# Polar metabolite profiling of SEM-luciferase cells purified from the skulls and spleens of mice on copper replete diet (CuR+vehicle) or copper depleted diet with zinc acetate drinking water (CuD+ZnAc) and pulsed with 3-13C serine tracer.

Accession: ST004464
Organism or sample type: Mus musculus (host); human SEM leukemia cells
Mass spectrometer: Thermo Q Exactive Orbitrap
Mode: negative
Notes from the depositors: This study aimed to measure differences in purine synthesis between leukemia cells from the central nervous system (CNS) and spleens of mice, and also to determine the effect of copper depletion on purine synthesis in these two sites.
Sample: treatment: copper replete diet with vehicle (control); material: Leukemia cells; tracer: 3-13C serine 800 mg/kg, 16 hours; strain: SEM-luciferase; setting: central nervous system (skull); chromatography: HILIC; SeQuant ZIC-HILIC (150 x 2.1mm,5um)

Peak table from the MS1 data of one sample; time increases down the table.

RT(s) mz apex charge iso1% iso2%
573 333.020 2.7e5 - - -
573 181.992 2.4e5 - - -
575 140.017 2.8e6 - - -
575 755.106 2.4e6 - - -
575 896.122 2.1e6 - - -
575 377.035 2.0e6 2 49 -
575 350.051 1.8e6 - - -
575 316.045 1.5e6 - - -
575 490.066 1.4e6 - - -
575 605.119 1.2e6 - - -
575 629.082 1.2e6 - - -
575 481.542 1.2e6 - - -
575 614.081 1.1e6 - - -
575 161.994 9.9e5 - - -
575 171.042 9.0e5 - - -
575 739.106 6.3e5 - - -
575 320.358 5.8e5 - - -
575 746.139 5.1e5 - - -
575 887.160 4.6e5 - - -
575 773.112 4.2e5 - - -
575 651.063 4.1e5 - - -
575 216.016 3.7e5 - - -
575 154.994 3.5e5 - - -
575 197.972 2.9e5 - - -
575 212.057 2.8e5 - - -
576 911.122 2.7e6 1 55 -
576 288.050 1.1e6 - - -
576 695.092 9.8e5 - - -
576 85.005 4.8e5 - - -
576 189.052 4.0e5 - - -
577 217.990 1.5e6 - - -
577 314.029 1.4e6 - - -
577 282.029 7.4e5 - - -
577 455.074 6.3e5 - - -
577 161.036 3.4e5 - - -
577 209.057 3.4e5 - - -
577 168.008 3.2e5 - - -
577 278.061 2.9e5 - - -
578 986.134 4.0e6 1 21 -
578 267.074 3.9e6 1 13 -
